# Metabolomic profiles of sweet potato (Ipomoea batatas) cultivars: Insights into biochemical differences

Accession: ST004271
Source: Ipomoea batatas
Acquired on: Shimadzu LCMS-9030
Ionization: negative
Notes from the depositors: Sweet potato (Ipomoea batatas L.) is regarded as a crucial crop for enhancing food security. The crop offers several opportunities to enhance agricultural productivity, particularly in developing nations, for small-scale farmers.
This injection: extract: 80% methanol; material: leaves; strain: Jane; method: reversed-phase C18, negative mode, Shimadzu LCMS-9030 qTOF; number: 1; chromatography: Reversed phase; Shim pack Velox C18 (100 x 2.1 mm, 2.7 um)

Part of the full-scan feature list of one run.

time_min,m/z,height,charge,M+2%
0.55,248.897,2.6e3,-,-
0.55,614.763,2.0e3,1,88
0.55,530.801,1.7e3,-,-
0.55,698.724,1.7e3,-,-
0.55,394.889,1.5e3,-,-
0.55,700.724,1.3e3,-,-
0.55,310.928,1.2e3,-,-
0.55,776.729,1.1e3,-,-
0.55,778.728,1.1e3,-,-
0.55,164.934,1.1e3,-,-
0.55,782.685,1.0e3,-,-
0.55,332.859,2.5e3,-,-
0.55,500.784,2.0e3,-,-
0.55,494.825,1.8e3,-,-
0.55,662.749,1.6e3,-,-
0.55,578.787,1.5e3,-,-
0.55,418.819,1.2e3,-,-
0.55,580.786,1.1e3,-,-
0.55,496.823,1.0e3,-,-
0.55,600.778,9.7e2,-,-
0.56,416.822,2.7e3,-,-
0.56,400.833,2.0e3,-,-
0.56,584.745,1.6e3,-,-
0.56,706.670,9.7e2,-,-
0.56,430.851,9.6e2,-,-
0.56,334.856,9.4e2,-,-
0.56,668.704,9.4e2,-,-
0.56,296.882,3.4e3,-,-
0.56,302.840,1.9e3,-,-
0.56,402.832,1.6e3,-,-
0.56,180.923,1.3e3,-,-
0.56,316.872,1.2e3,-,-
0.56,586.741,1.1e3,-,-
0.56,652.719,1.1e3,-,-
0.56,382.842,1.0e3,-,-
0.56,548.768,1.0e3,-,-
0.56,380.843,1.8e3,-,-
0.56,401.017,1.7e3,-,-
0.56,386.804,1.4e3,-,-
0.56,464.805,1.3e3,-,-
0.56,470.764,1.2e3,-,-
0.56,232.911,1.0e3,-,-
0.57,545.114,2.8e3,1,-
0.57,286.854,1.7e3,-,-
0.57,380.846,1.4e3,-,-
0.57,454.781,1.2e3,-,-
0.57,370.815,1.2e3,-,-
0.57,538.739,1.0e3,-,-
0.57,288.852,1.0e3,-,-
0.57,220.083,3.3e3,-,-
0.58,415.146,3.5e3,1,-
0.58,555.038,1.6e3,-,-
0.58,118.930,1.1e3,-,-
0.58,145.061,1.1e3,-,-
0.58,143.034,1.1e3,-,-
0.58,181.070,9.8e2,-,-
0.59,299.098,2.3e3,-,-
0.59,334.056,1.4e3,-,-
0.59,284.099,1.2e3,-,-
0.59,535.084,1.2e3,-,-
0.59,545.009,1.2e3,-,-
0.59,268.983,1.2e3,-,-
0.59,131.046,1.1e3,-,-
0.59,425.072,1.1e3,-,-
0.59,617.135,1.0e3,-,-
0.59,277.033,1.0e3,-,-
0.60,253.093,1.4e3,-,-
0.60,113.024,1.3e3,-,-
0.60,146.046,2.5e3,-,-
0.60,446.152,2.4e3,-,-
0.60,264.989,2.0e3,-,-
0.60,473.162,1.6e3,-,-
0.60,105.019,1.4e3,-,-
0.60,487.179,1.4e3,-,-
0.60,335.038,1.3e3,-,-
0.60,523.043,1.3e3,-,-
0.60,431.142,1.2e3,-,-
0.60,611.100,1.1e3,-,-
0.60,526.120,1.0e3,-,-
0.60,447.136,3.7e3,-,-
0.60,401.131,3.1e3,1,-
0.60,486.219,3.1e3,1,-
0.60,395.060,2.1e3,-,-
0.60,289.070,1.3e3,-,-
0.60,437.071,1.3e3,-,-
0.60,119.035,1.1e3,-,-
0.61,149.045,1.8e3,-,-
0.61,488.163,1.8e3,-,-
0.61,534.287,1.4e3,-,-
0.61,491.162,1.4e3,-,-
0.61,477.146,1.0e3,-,-
0.61,609.103,9.6e2,-,-
0.61,415.042,3.0e3,-,-
0.61,453.016,1.5e3,-,-
0.61,534.274,1.2e3,-,-
0.61,534.304,1.2e3,3,-
0.61,513.016,1.0e3,-,-
0.61,478.142,3.3e3,1,-
0.61,507.158,3.0e3,-,-
0.61,607.106,1.8e3,-,-
0.61,451.019,1.7e3,-,-
0.61,445.121,1.2e3,-,-
0.62,521.173,1.0e3,-,-
0.62,193.061,3.5e3,-,-
0.62,380.087,2.6e3,1,-
0.62,601.072,1.4e3,-,-
0.62,193.030,1.4e3,-,-
0.62,291.049,1.9e3,-,-
0.62,549.168,1.8e3,-,-
0.63,645.026,1.2e3,-,-
0.63,406.109,1.9e3,-,-
0.63,533.137,1.3e3,-,-
0.63,191.402,1.3e3,-,-
0.63,191.480,1.1e3,-,-
0.64,195.051,3.3e3,-,-
0.64,377.205,1.8e3,-,-
0.64,337.078,1.5e3,-,-
0.64,242.051,1.4e3,-,-
0.64,533.293,1.3e3,-,-
0.64,191.301,1.1e3,-,-
0.64,304.992,1.3e3,-,-
0.64,589.028,1.1e3,-,-
0.64,478.038,9.6e2,-,-
0.64,134.017,2.5e3,-,-
0.64,267.072,2.4e3,-,-
0.65,435.126,3.3e3,-,-
0.65,601.176,2.5e3,-,-
0.65,237.061,1.6e3,-,-
0.65,377.188,1.4e3,-,-
0.65,191.130,1.1e3,-,-
0.65,390.110,1.4e3,-,-
0.65,437.112,1.1e3,-,-
0.65,647.022,9.8e2,-,-
0.65,319.055,9.4e2,-,-
0.65,571.093,2.7e3,-,-
0.65,303.049,2.3e3,-,-
0.65,289.031,2.2e3,-,-
0.66,245.043,2.0e3,-,-
0.66,101.024,1.8e3,-,-
0.66,259.022,1.7e3,-,-
0.66,223.046,1.6e3,-,-
0.66,663.068,1.7e3,-,-
0.66,795.078,1.1e3,-,-
0.66,273.038,1.9e3,-,-
0.66,436.128,9.8e2,-,-
0.66,409.008,9.8e2,-,-
0.67,415.005,2.4e3,-,-
0.67,110.985,2.2e3,-,-
0.67,377.049,2.2e3,-,-
0.67,254.052,1.7e3,-,-
0.67,191.399,1.4e3,-,-
0.67,191.441,1.3e3,-,-
0.67,191.292,1.2e3,-,-
0.67,181.069,1.1e3,-,-
0.68,191.367,1.0e3,-,-
0.68,707.020,1.9e3,-,-
0.68,226.996,1.8e3,-,-
0.68,241.012,1.3e3,-,-
0.68,191.879,9.8e2,3,-
0.68,644.989,2.0e3,-,-
0.68,142.998,1.4e3,-,-
0.68,191.534,1.2e3,-,-
0.68,357.000,1.2e3,-,-
0.69,550.932,1.8e3,-,-
0.69,145.014,2.5e3,-,-
0.69,326.982,1.7e3,-,-
0.69,454.967,1.0e3,-,-
0.69,129.019,3.0e3,-,-
0.69,219.015,2.3e3,-,-
0.69,112.012,1.9e3,-,-
0.69,780.916,1.1e3,-,-
0.70,666.967,9.8e2,-,-
0.70,498.916,1.2e3,-,-
0.70,588.889,1.1e3,-,-
0.70,452.964,2.5e3,-,-
0.70,400.954,1.5e3,-,-
0.70,818.875,9.6e2,-,-
0.70,320.946,9.5e2,-,-
0.71,134.047,1.9e3,-,-
0.71,191.312,1.5e3,-,-
0.71,726.899,1.2e3,-,-
0.71,682.950,1.9e3,-,-
0.71,808.890,9.4e2,-,-
0.72,364.900,2.4e3,-,-
0.72,191.222,1.1e3,-,-
0.72,764.856,1.0e3,-,-
0.72,433.003,2.5e3,-,-
0.72,730.813,1.1e3,-,-
0.72,710.919,1.0e3,-,-
0.72,454.974,9.5e2,-,-
0.72,688.943,2.4e3,1,40
0.72,462.873,1.9e3,-,-
0.72,534.951,1.1e3,-,-
0.72,374.998,1.1e3,-,-
0.72,596.884,9.6e2,-,-
0.73,594.885,3.3e3,-,-
0.73,496.915,3.0e3,-,-
0.73,692.857,1.5e3,-,-
0.73,578.906,1.3e3,-,-
0.73,629.006,1.1e3,-,-
